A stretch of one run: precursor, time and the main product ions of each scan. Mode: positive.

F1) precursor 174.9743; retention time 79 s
107.000 287; 108.991 142; 116.005 258; 116.123 76; 124.024 73; 125.015 76; 132.004 75; 137.000 432; 138.950 133; 146.006 999; 147.006 89; 150.002 120; 156.960 170; 158.006 155

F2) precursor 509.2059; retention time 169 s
97.061 160; 145.104 169; 161.134 122; 171.116 237; 180.067 828; 191.143 182; 330.136 420; 370.202 354; 450.164 251; 451.172 213; 467.186 307; 468.192 143; 507.221 147; 509.201 999

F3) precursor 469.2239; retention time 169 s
100.110 127; 135.042 119; 176.053 174; 180.065 160; 188.059 140; 208.079 138; 233.126 119; 259.127 176; 288.169 123; 292.037 123; 402.959 138; 424.287 154; 454.232 307; 469.217 999

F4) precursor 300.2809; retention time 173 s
140.141 100; 171.129 63; 216.038 61; 219.098 117; 220.101 110; 227.190 55; 237.992 54; 253.712 64; 257.247 151; 263.729 86; 264.233 57; 280.181 54; 298.102 68; 300.277 999

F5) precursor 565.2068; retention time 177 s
125.932 156; 182.046 122; 189.133 118; 241.119 116; 251.020 219; 295.083 118; 339.224 122; 346.109 152; 422.238 116; 446.158 136; 453.176 217; 472.183 136; 563.143 376; 565.200 999

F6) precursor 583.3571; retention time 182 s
164.106 971; 165.110 131; 196.134 161; 216.134 188; 244.135 108; 340.154 204; 374.242 166; 453.238 870; 454.238 272; 455.241 155; 566.322 999; 567.327 556; 568.326 88; 583.349 224

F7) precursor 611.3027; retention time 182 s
184.048 415; 214.051 541; 265.135 396; 279.116 433; 283.147 905; 319.158 415; 359.156 390; 364.211 534; 410.997 408; 434.217 390; 488.223 383; 563.332 999; 593.265 396; 609.253 459

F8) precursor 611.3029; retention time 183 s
100.112 437; 151.086 429; 155.119 437; 166.032 445; 167.107 476; 180.112 460; 202.086 531; 317.203 460; 382.215 429; 427.197 453; 529.031 429; 563.326 999; 564.323 429; 565.297 429

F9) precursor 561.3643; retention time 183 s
182.157 110; 192.073 116; 198.185 650; 199.190 282; 215.211 133; 262.112 158; 268.227 297; 285.252 237; 451.169 111; 478.294 135; 529.333 999; 530.331 484; 559.209 139; 561.359 156

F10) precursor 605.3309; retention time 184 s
170.151 397; 175.086 372; 251.085 379; 303.128 397; 314.174 385; 321.078 372; 374.248 397; 386.149 583; 403.303 534; 596.714 391; 602.253 800; 602.341 999; 603.250 807; 603.344 838

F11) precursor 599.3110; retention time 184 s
180.103 158; 321.075 130; 323.198 310; 333.062 195; 341.211 250; 359.219 143; 385.145 258; 411.166 184; 478.287 228; 515.184 150; 567.268 174; 580.345 169; 596.354 180; 599.303 999

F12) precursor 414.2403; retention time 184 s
132.079 73; 137.059 84; 160.999 76; 196.082 100; 237.069 81; 262.148 87; 266.184 177; 279.079 78; 289.231 83; 327.105 76; 373.211 78; 376.172 80; 396.069 77; 414.236 999

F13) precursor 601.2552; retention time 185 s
155.068 89; 180.099 116; 197.127 121; 213.075 120; 217.109 93; 313.177 92; 341.212 100; 342.218 87; 359.224 86; 385.147 278; 386.154 131; 411.160 119; 599.301 543; 601.247 999

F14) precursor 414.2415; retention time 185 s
121.098 72; 143.087 112; 163.110 67; 178.021 63; 189.092 77; 250.861 69; 262.144 77; 266.184 78; 304.160 65; 337.250 140; 351.122 68; 367.172 64; 411.236 64; 414.236 999

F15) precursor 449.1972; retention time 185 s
171.115 599; 184.144 381; 187.113 375; 229.153 393; 274.117 368; 291.191 475; 305.105 393; 348.186 418; 389.164 375; 412.286 425; 413.289 999; 447.195 681; 447.235 656; 447.287 456

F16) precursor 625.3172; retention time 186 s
146.117 726; 157.084 714; 179.117 422; 201.122 403; 237.142 466; 253.172 534; 265.134 590; 266.142 490; 297.168 453; 452.201 397; 454.218 466; 577.340 999; 601.960 397; 623.203 484

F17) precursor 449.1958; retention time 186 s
123.082 67; 274.081 61; 321.138 74; 323.221 97; 358.048 81; 376.693 65; 387.214 62; 412.278 86; 413.284 75; 418.211 63; 430.287 70; 431.181 165; 447.215 70; 449.190 999

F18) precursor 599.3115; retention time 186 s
155.067 473; 213.075 544; 241.116 478; 307.237 580; 315.060 484; 323.202 759; 333.069 658; 341.212 999; 359.222 634; 385.150 461; 411.162 682; 479.302 514; 499.208 478; 597.297 491

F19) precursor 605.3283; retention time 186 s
225.128 73; 255.090 55; 288.963 52; 329.220 48; 403.288 58; 505.232 161; 507.783 45; 575.299 50; 599.297 64; 601.248 49; 602.248 48; 602.343 55; 603.310 81; 605.320 999

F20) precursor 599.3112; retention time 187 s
154.122 36; 158.048 38; 313.180 63; 323.201 193; 333.067 81; 341.208 86; 351.075 42; 487.678 40; 504.319 37; 513.228 58; 519.232 40; 567.276 95; 597.260 71; 599.304 999

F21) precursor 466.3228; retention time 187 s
159.115 127; 160.116 141; 211.148 122; 213.159 122; 223.150 131; 319.243 161; 337.250 369; 412.282 999; 413.281 331; 430.293 560; 431.299 140; 432.295 127; 448.313 157; 449.305 138

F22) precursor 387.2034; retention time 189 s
159.113 79; 182.094 79; 207.137 91; 213.132 79; 229.078 81; 239.136 82; 259.967 93; 311.160 93; 320.194 94; 322.185 84; 323.075 99; 323.665 81; 331.982 100; 387.199 999

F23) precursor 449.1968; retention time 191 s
244.169 27; 252.130 17; 285.096 12; 296.198 15; 313.187 22; 314.190 13; 350.891 11; 401.230 14; 402.225 13; 413.167 13; 431.178 103; 432.179 21; 447.239 15; 449.191 999

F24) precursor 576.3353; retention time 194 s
134.099 134; 216.135 44; 244.133 965; 245.134 169; 246.133 58; 268.225 57; 315.193 74; 487.278 45; 523.493 38; 558.313 39; 573.295 56; 574.208 49; 574.288 42; 576.327 999

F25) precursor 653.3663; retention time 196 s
156.103 305; 239.158 148; 240.161 77; 241.157 94; 267.152 173; 268.161 73; 285.160 71; 326.142 68; 341.203 62; 371.167 59; 407.235 60; 452.254 72; 526.264 65; 653.357 999

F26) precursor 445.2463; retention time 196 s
179.080 179; 192.885 168; 201.052 179; 217.084 210; 284.159 182; 329.156 227; 387.207 182; 399.149 171; 401.229 439; 405.749 185; 413.173 204; 431.182 252; 443.236 215; 445.240 999

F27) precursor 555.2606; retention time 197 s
148.073 59; 241.072 54; 268.098 50; 336.160 66; 355.232 41; 390.207 130; 391.205 46; 404.213 42; 417.231 48; 421.245 43; 472.261 52; 552.240 58; 553.228 70; 555.253 999

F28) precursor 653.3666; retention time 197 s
111.029 138; 156.101 999; 178.048 136; 235.139 198; 239.157 205; 239.191 198; 241.156 145; 267.159 464; 268.151 173; 285.164 141; 295.142 261; 313.153 194; 407.250 141; 484.226 159

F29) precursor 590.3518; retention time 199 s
119.076 55; 134.094 98; 158.092 82; 162.165 54; 201.113 50; 244.133 839; 245.138 218; 287.204 50; 301.161 69; 327.158 61; 329.205 62; 363.199 52; 572.326 61; 590.344 999

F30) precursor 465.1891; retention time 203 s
125.061 76; 202.061 75; 234.130 73; 257.090 111; 259.137 74; 329.217 71; 343.192 75; 345.117 73; 374.706 81; 401.222 192; 432.756 85; 463.164 98; 463.259 108; 465.185 999

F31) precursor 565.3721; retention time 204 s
148.073 70; 192.131 72; 401.289 75; 403.294 100; 404.220 53; 417.312 125; 431.326 168; 432.326 141; 471.352 210; 487.348 434; 488.353 186; 489.358 65; 501.365 999; 502.368 334

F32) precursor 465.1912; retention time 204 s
113.047 42; 198.184 47; 201.088 44; 205.170 64; 281.214 55; 284.115 43; 287.178 45; 401.221 164; 403.155 45; 403.223 43; 423.142 50; 449.767 45; 463.255 88; 465.186 999

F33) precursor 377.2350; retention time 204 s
192.169 112; 216.896 99; 241.079 97; 277.956 99; 279.139 112; 280.147 116; 288.206 105; 298.305 97; 300.067 103; 302.891 99; 305.118 112; 331.152 166; 375.212 258; 377.230 999

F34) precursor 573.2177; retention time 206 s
180.044 75; 244.163 78; 327.208 55; 339.200 49; 367.233 69; 368.232 35; 373.191 37; 401.221 69; 461.243 179; 462.245 56; 569.263 36; 570.271 80; 571.261 47; 573.210 999

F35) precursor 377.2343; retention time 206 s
107.049 504; 115.051 554; 143.091 437; 155.092 470; 169.099 445; 173.037 470; 183.114 479; 187.151 445; 211.971 445; 213.094 495; 239.086 428; 259.076 479; 329.185 479; 375.213 999

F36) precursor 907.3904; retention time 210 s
158.955 51; 202.049 77; 241.153 52; 367.113 48; 367.228 51; 401.222 287; 402.221 104; 429.141 57; 435.169 54; 465.183 999; 466.188 351; 467.178 126; 744.183 74; 818.346 48

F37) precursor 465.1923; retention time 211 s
218.026 14; 269.163 10; 313.193 6; 367.235 9; 369.237 6; 401.222 141; 402.226 34; 403.218 5; 424.161 5; 465.187 999

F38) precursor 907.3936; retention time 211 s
164.069 21; 218.030 29; 218.141 21; 367.234 37; 401.222 265; 402.226 113; 403.216 42; 425.410 23; 465.185 999; 466.187 286; 467.181 152; 468.184 52; 500.802 19; 522.160 19

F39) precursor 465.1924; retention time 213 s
202.085 6; 218.027 17; 277.131 6; 286.165 9; 287.165 7; 367.234 10; 374.961 6; 383.211 7; 401.222 131; 402.223 33; 462.273 7; 463.171 12; 463.201 8; 465.186 999

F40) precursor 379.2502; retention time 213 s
121.096 88; 191.952 84; 195.033 88; 219.133 82; 220.937 93; 235.132 100; 257.113 93; 271.171 82; 298.927 82; 345.236 82; 345.276 84; 377.225 459; 377.296 87; 379.246 999

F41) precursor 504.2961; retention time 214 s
166.069 113; 180.044 101; 198.116 102; 218.029 99; 253.145 104; 315.121 101; 407.245 131; 418.667 99; 423.244 99; 454.159 97; 486.276 97; 488.300 131; 502.256 239; 504.292 999

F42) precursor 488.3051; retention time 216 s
193.003 190; 209.988 245; 228.012 201; 235.151 187; 263.131 234; 267.290 187; 288.111 201; 375.797 209; 424.908 198; 432.780 275; 447.865 220; 476.165 275; 486.207 187; 486.283 999

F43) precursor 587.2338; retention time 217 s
180.043 534; 182.042 268; 234.091 310; 244.167 507; 247.178 453; 282.113 256; 339.200 328; 367.237 346; 373.192 265; 401.223 999; 433.214 820; 434.214 379; 475.258 537; 476.257 349

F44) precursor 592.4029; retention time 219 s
113.045 151; 148.079 151; 161.133 238; 277.081 158; 304.230 215; 345.256 321; 358.187 153; 367.237 365; 374.236 174; 479.199 245; 546.350 999; 547.358 328; 549.322 160; 590.215 233

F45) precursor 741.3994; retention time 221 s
139.035 89; 157.104 84; 183.097 139; 199.118 93; 314.168 96; 351.212 105; 401.219 89; 437.035 94; 439.235 94; 518.210 87; 593.688 96; 672.737 87; 683.095 103; 741.392 999

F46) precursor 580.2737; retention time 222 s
224.087 46; 252.121 98; 278.202 47; 295.158 64; 313.156 66; 333.172 54; 355.349 48; 363.184 47; 453.167 60; 453.231 82; 474.356 48; 534.279 69; 535.273 69; 580.266 999

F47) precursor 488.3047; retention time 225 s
98.014 355; 113.043 375; 128.061 381; 199.154 355; 279.142 375; 308.147 381; 391.250 999; 395.269 454; 406.097 407; 413.272 486; 422.974 388; 434.198 388; 485.232 526; 486.282 815

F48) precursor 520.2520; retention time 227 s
137.094 96; 155.072 94; 164.100 91; 175.062 96; 189.023 88; 208.094 225; 209.102 102; 308.151 99; 333.842 88; 429.669 101; 498.485 98; 517.303 137; 518.308 124; 520.245 999

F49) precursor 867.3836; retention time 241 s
149.098 87; 270.151 87; 282.200 84; 398.120 76; 437.194 155; 453.167 999; 454.170 494; 455.171 111; 503.389 85; 545.366 78; 578.717 78; 647.193 94; 669.669 78; 808.571 87

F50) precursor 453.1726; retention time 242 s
125.012 765; 128.068 666; 175.028 691; 222.160 641; 256.152 617; 268.169 641; 295.165 999; 323.218 679; 333.805 826; 340.699 765; 368.904 679; 382.872 715; 391.193 641; 419.307 715

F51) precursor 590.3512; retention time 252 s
132.097 78; 147.041 95; 186.148 193; 196.132 377; 197.133 96; 214.142 391; 215.148 74; 250.144 148; 278.136 91; 378.189 99; 463.290 95; 471.349 85; 487.351 93; 590.342 999

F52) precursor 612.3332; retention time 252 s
196.132 160; 236.120 50; 263.135 59; 281.140 69; 363.188 269; 364.190 108; 399.189 193; 400.184 114; 418.198 49; 476.272 60; 499.238 241; 500.246 61; 584.329 64; 612.325 999

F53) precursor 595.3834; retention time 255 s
262.215 49; 304.188 32; 388.281 30; 403.291 29; 417.307 35; 431.320 157; 432.329 38; 471.354 66; 487.348 478; 488.356 110; 489.359 30; 501.366 96; 502.366 55; 595.375 999

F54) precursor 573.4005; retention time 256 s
165.127 134; 166.115 125; 197.200 362; 198.183 238; 200.181 130; 261.121 142; 267.242 999; 268.248 485; 269.247 140; 465.379 142; 527.352 215; 541.359 312; 541.391 175; 542.372 278

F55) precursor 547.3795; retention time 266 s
107.969 132; 139.112 116; 224.119 107; 244.910 118; 315.129 107; 321.179 261; 386.267 176; 404.277 391; 405.282 337; 407.306 112; 427.929 108; 447.171 132; 456.690 155; 501.329 999

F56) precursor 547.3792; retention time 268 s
239.126 64; 321.180 123; 336.194 74; 337.186 73; 358.172 62; 404.278 164; 405.281 93; 459.383 92; 478.148 54; 483.317 102; 484.922 57; 501.329 275; 502.333 149; 547.373 999

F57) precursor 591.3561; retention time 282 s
172.122 82; 189.127 81; 195.095 81; 198.187 444; 199.189 98; 268.230 187; 326.939 92; 396.232 89; 406.824 100; 487.354 112; 559.324 999; 560.323 279; 561.324 188; 591.350 209

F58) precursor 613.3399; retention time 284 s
180.142 23; 198.188 42; 267.241 30; 333.250 24; 401.279 21; 403.292 62; 448.355 19; 449.281 26; 471.352 21; 501.365 357; 502.368 124; 503.322 26; 519.323 70; 613.332 999

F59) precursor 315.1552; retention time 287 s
109.064 55; 160.066 56; 174.170 48; 188.059 47; 206.098 53; 208.109 50; 210.129 62; 227.118 50; 232.941 49; 237.149 57; 276.906 54; 298.167 49; 308.133 59; 315.152 999

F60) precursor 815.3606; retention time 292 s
135.056 79; 301.234 66; 447.175 77; 448.173 67; 614.270 67; 645.022 66; 656.312 71; 689.785 67; 697.263 69; 701.191 73; 729.275 96; 730.280 82; 731.715 71; 815.349 999

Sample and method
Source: Cyanobacteria
Mass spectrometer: maXis
Preparation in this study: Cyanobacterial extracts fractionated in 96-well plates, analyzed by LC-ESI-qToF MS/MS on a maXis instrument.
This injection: method: LC-ESI-qToF MS/MS, maXis
Data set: Cyanobacteria
Accession: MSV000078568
